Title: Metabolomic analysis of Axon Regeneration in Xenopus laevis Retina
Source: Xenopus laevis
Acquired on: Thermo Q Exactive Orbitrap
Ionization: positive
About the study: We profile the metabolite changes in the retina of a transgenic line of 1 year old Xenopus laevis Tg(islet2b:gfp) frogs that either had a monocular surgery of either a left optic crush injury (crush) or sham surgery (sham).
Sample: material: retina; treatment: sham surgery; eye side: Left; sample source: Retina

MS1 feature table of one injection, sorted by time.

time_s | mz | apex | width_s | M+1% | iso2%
249 | 581.9142 | 1.3e5 | 3 | - | -
249 | 540.8879 | 1.1e5 | 7 | - | -
250 | 295.1278 | 6.0e5 | 22 | - | -
251 | 337.1451 | 1.1e6 | 23 | 22 | -
251 | 254.1589 | 6.5e5 | 23 | - | -
251 | 117.1134 | 5.6e5 | 17 | - | -
251 | 101.0711 | 3.3e5 | 20 | - | -
251 | 414.3351 | 3.0e5 | 5 | - | -
251 | 139.1226 | 2.9e5 | 17 | - | -
251 | 120.0555 | 2.8e5 | 53 | - | -
251 | 153.1018 | 2.8e5 | 28 | - | -
251 | 146.1171 | 2.7e5 | 5 | - | -
251 | 115.0865 | 2.4e5 | 29 | - | -
251 | 160.1327 | 1.7e5 | 31 | - | -
251 | 344.2266 | 1.5e5 | 24 | - | -
251 | 572.2966 | 1.3e5 | 24 | - | -
251 | 123.0915 | 1.3e5 | 18 | - | -
251 | 83.0687 | 1.3e5 | 18 | - | -
252 | 250.2004 | 4.5e5 | 65 | 14 | -
252 | 296.2089 | 2.3e5 | 9 | 21 | 42
252 | 233.1739 | 1.7e5 | 51 | - | -
252 | 168.1225 | 1.4e5 | 50 | - | -
253 | 83.0619 | 6.6e5 | 7 | - | -
253 | 79.0295 | 1.6e5 | 51 | - | -
253 | 83.0681 | 1.2e5 | 10 | - | -
254 | 122.0810 | 2.9e5 | 37 | - | -
256 | 79.0421 | 1.1e5 | 46 | - | -
258 | 84.0578 | 7.3e5 | 26 | 7 | 6
258 | 95.0242 | 5.7e5 | 40 | - | -
258 | 91.1135 | 4.1e5 | 28 | - | -
258 | 114.0661 | 3.0e5 | 49 | - | -
258 | 80.0499 | 2.0e5 | 48 | - | -
258 | 427.2443 | 1.8e5 | 17 | - | -
259 | 118.0861 | 1.6e5 | 47 | - | -
260 | 89.0794 | 1.5e5 | 27 | - | -
263 | 222.1692 | 6.0e5 | 34 | - | -
263 | 208.1173 | 4.9e5 | 22 | 9 | -
263 | 122.0963 | 2.8e5 | 60 | - | -
263 | 178.1068 | 2.6e5 | 23 | - | -
263 | 84.0811 | 1.7e5 | 38 | - | -
263 | 238.1276 | 1.2e5 | 20 | - | -
263 | 176.0912 | 1.1e5 | 26 | - | -
264 | 124.0966 | 1.7e5 | 51 | - | -
264 | 116.0705 | 1.4e5 | 49 | - | -
267 | 131.0812 | 4.0e5 | 21 | - | -
267 | 181.0278 | 3.6e5 | 22 | - | -
267 | 308.2420 | 3.1e5 | 55 | - | -
267 | 222.0542 | 3.0e5 | 20 | - | -
267 | 268.2108 | 2.5e5 | 60 | - | -
267 | 246.1691 | 2.5e5 | 6 | - | -
267 | 160.0963 | 2.3e5 | 34 | - | -
267 | 278.0661 | 2.0e5 | 13 | 46 | -
267 | 206.1018 | 1.8e5 | 23 | - | -
267 | 200.0224 | 1.7e5 | 17 | - | -
267 | 171.1486 | 1.4e5 | 38 | - | -
267 | 388.2526 | 1.4e5 | 20 | - | -
267 | 156.1379 | 1.4e5 | 40 | - | -
267 | 172.1326 | 1.3e5 | 32 | - | -
267 | 210.1693 | 1.3e5 | 51 | - | -
267 | 165.0504 | 1.2e5 | 13 | - | -
268 | 129.1020 | 9.6e5 | 37 | 6 | -
268 | 241.0487 | 8.8e5 | 22 | - | -
268 | 208.1438 | 8.6e5 | 6 | - | -
268 | 196.0033 | 8.1e5 | 12 | 9 | -
268 | 168.1126 | 5.8e5 | 28 | 10 | -
268 | 212.1485 | 4.1e5 | 64 | - | -
268 | 141.1018 | 4.0e5 | 31 | - | -
268 | 101.0711 | 3.6e5 | 38 | - | -
268 | 130.1588 | 3.5e5 | 41 | - | -
268 | 157.0967 | 3.5e5 | 13 | - | -
268 | 139.0862 | 3.4e5 | 13 | - | -
268 | 521.3333 | 3.2e5 | 14 | 25 | 35
268 | 485.3567 | 3.0e5 | 13 | 26 | -
268 | 168.1257 | 2.9e5 | 15 | - | -
268 | 251.1844 | 2.8e5 | 54 | - | -
268 | 352.1812 | 2.7e5 | 6 | 27 | -
268 | 237.0296 | 2.6e5 | 6 | - | -
268 | 169.1330 | 2.3e5 | 14 | - | -
268 | 296.2421 | 2.1e5 | 15 | - | -
268 | 318.2910 | 2.0e5 | 6 | - | -
268 | 225.0712 | 2.0e5 | 13 | - | -
268 | 256.1745 | 1.7e5 | 32 | - | -
268 | 286.3368 | 1.7e5 | 6 | - | -
268 | 224.1750 | 1.6e5 | 7 | - | -
268 | 193.1330 | 1.6e5 | 23 | - | -
268 | 402.2318 | 1.5e5 | 5 | - | -
268 | 109.0760 | 1.5e5 | 15 | - | -
268 | 171.1122 | 1.5e5 | 6 | - | -
268 | 167.1538 | 1.5e5 | 6 | - | -
268 | 358.2058 | 1.3e5 | 10 | - | -
268 | 236.1292 | 1.2e5 | 12 | - | -
268 | 148.0963 | 1.2e5 | 44 | - | -
268 | 124.0867 | 1.1e5 | 41 | - | -
271 | 94.0654 | 3.5e5 | 27 | - | -
272 | 79.9901 | 8.2e5 | 17 | - | -
272 | 240.1797 | 4.0e5 | 9 | - | -
272 | 196.1438 | 3.2e5 | 5 | - | -
272 | 195.1221 | 2.5e5 | 61 | - | -
272 | 134.0808 | 2.0e5 | 31 | - | -
272 | 402.2319 | 1.6e5 | 4 | - | -
272 | 207.1121 | 1.5e5 | 21 | - | -
272 | 260.0432 | 1.5e5 | 18 | - | -
272 | 302.1951 | 1.5e5 | 6 | - | -
272 | 256.0241 | 1.5e5 | 10 | - | -
272 | 732.5514 | 1.4e5 | 5 | - | -
272 | 209.1471 | 1.2e5 | 7 | - | -
272 | 124.0756 | 1.2e5 | 23 | - | -
273 | 90.0916 | 7.1e5 | 44 | - | -
273 | 85.0764 | 2.5e5 | 5 | - | -
273 | 69.0453 | 1.9e5 | 53 | - | -
273 | 143.0811 | 1.4e5 | 55 | - | -
276 | 104.1047 | 4.5e5 | 13 | - | -
276 | 136.1117 | 1.4e5 | 45 | - | -
278 | 83.0621 | 5.0e5 | 3 | - | -
279 | 100.0395 | 2.0e5 | 19 | - | -
280 | 420.3304 | 1.1e5 | 59 | - | -
281 | 84.0578 | 5.2e5 | 12 | - | -
281 | 104.0956 | 2.3e5 | 8 | - | -
281 | 84.0811 | 1.5e5 | 16 | - | -
281 | 132.0805 | 1.3e5 | 21 | - | -
283 | 104.1350 | 3.6e5 | 4 | - | -
283 | 104.1177 | 3.2e5 | 5 | - | -
283 | 83.0808 | 1.2e5 | 9 | - | -
284 | 104.0789 | 4.3e5 | 4 | - | -
284 | 104.1021 | 3.1e5 | 5 | 14 | 27
284 | 83.0563 | 1.4e5 | 10 | - | -
285 | 79.9901 | 8.6e5 | 9 | - | -
285 | 130.0973 | 1.7e5 | 21 | - | -
286 | 88.0760 | 1.1e6 | 7 | - | -
286 | 116.1069 | 6.0e5 | 42 | 8 | -
286 | 196.0033 | 5.7e5 | 14 | - | -
286 | 134.1173 | 5.6e5 | 12 | - | -
286 | 256.2990 | 5.4e5 | 10 | - | -
286 | 304.2988 | 4.5e5 | 12 | - | -
286 | 298.3095 | 3.8e5 | 10 | - | -
286 | 167.0892 | 3.2e5 | 10 | - | -
286 | 544.3379 | 3.2e5 | 9 | - | -
286 | 120.1018 | 3.1e5 | 22 | - | -
286 | 148.1135 | 2.3e5 | 9 | - | -
286 | 120.0806 | 1.9e5 | 21 | - | -
286 | 318.2912 | 1.8e5 | 9 | - | -
286 | 142.1223 | 1.7e5 | 22 | - | -
286 | 243.1826 | 1.7e5 | 12 | - | -
286 | 360.3612 | 1.7e5 | 9 | - | -
286 | 207.2061 | 1.4e5 | 10 | - | -
286 | 192.1224 | 1.3e5 | 22 | - | -
287 | 127.1228 | 2.6e5 | 16 | - | -
289 | 148.1328 | 1.7e5 | 12 | - | -
289 | 164.1277 | 1.3e5 | 22 | - | -
289 | 183.1618 | 1.1e5 | 10 | - | -
290 | 79.9901 | 1.1e6 | 8 | - | -
290 | 115.1229 | 4.1e5 | 7 | - | -
290 | 332.3300 | 3.9e5 | 12 | 35 | -
290 | 173.1280 | 3.0e5 | 14 | - | -
290 | 352.1812 | 2.7e5 | 10 | - | -
290 | 88.0953 | 1.5e5 | 58 | - | -
290 | 324.1501 | 1.4e5 | 16 | - | -
290 | 83.0628 | 1.2e5 | 16 | - | -
290 | 257.3023 | 1.1e5 | 13 | - | -
291 | 104.1093 | 9.9e5 | 4 | - | -
291 | 104.1098 | 5.3e5 | 4 | - | -
291 | 83.0621 | 4.3e5 | 6 | - | -
292 | 104.1091 | 1.1e6 | 13 | - | -
292 | 88.0761 | 8.5e5 | 10 | - | -
292 | 82.0485 | 2.9e5 | 7 | - | -
295 | 104.0787 | 2.2e5 | 4 | - | -
295 | 146.1172 | 1.1e5 | 16 | - | -
296 | 144.9818 | 1.1e6 | 17 | 4 | 45
296 | 323.2241 | 7.8e5 | 9 | - | -
296 | 137.1184 | 5.0e5 | 7 | - | -
296 | 152.1179 | 4.8e5 | 9 | - | -
296 | 133.1051 | 4.3e5 | 5 | - | -
296 | 104.1353 | 3.2e5 | 5 | - | -
296 | 104.0959 | 2.2e5 | 5 | - | -
299 | 232.1149 | 9.4e5 | 4 | 8 | -
299 | 273.1664 | 5.8e5 | 5 | 13 | -
299 | 217.1041 | 4.9e5 | 4 | - | -
299 | 196.2055 | 4.9e5 | 4 | - | -
299 | 182.1899 | 3.5e5 | 22 | - | -
299 | 114.1277 | 3.2e5 | 63 | - | -
299 | 121.9743 | 2.8e5 | 5 | - | -
299 | 215.1249 | 2.6e5 | 8 | - | -
299 | 80.9483 | 2.6e5 | 5 | - | -
299 | 90.9770 | 2.5e5 | 4 | - | -
299 | 96.9221 | 2.4e5 | 5 | - | -
299 | 243.1827 | 2.4e5 | 5 | - | -
299 | 278.0663 | 2.3e5 | 5 | - | -
299 | 590.3202 | 2.2e5 | 5 | 33 | -
299 | 85.0765 | 2.1e5 | 4 | - | -
299 | 69.0453 | 2.1e5 | 10 | - | -
299 | 255.1560 | 1.7e5 | 7 | 13 | -
299 | 548.2732 | 1.5e5 | 4 | 17 | -
299 | 233.0780 | 1.3e5 | 6 | - | -
299 | 313.1976 | 1.2e5 | 6 | - | -
299 | 106.9508 | 1.1e5 | 3 | - | -
299 | 203.9950 | 1.1e5 | 21 | - | -
300 | 179.1480 | 8.6e5 | 6 | - | -
300 | 203.2226 | 4.8e5 | 8 | - | -
300 | 265.1110 | 4.8e5 | 5 | 19 | -
300 | 83.0621 | 2.4e5 | 7 | 13 | -
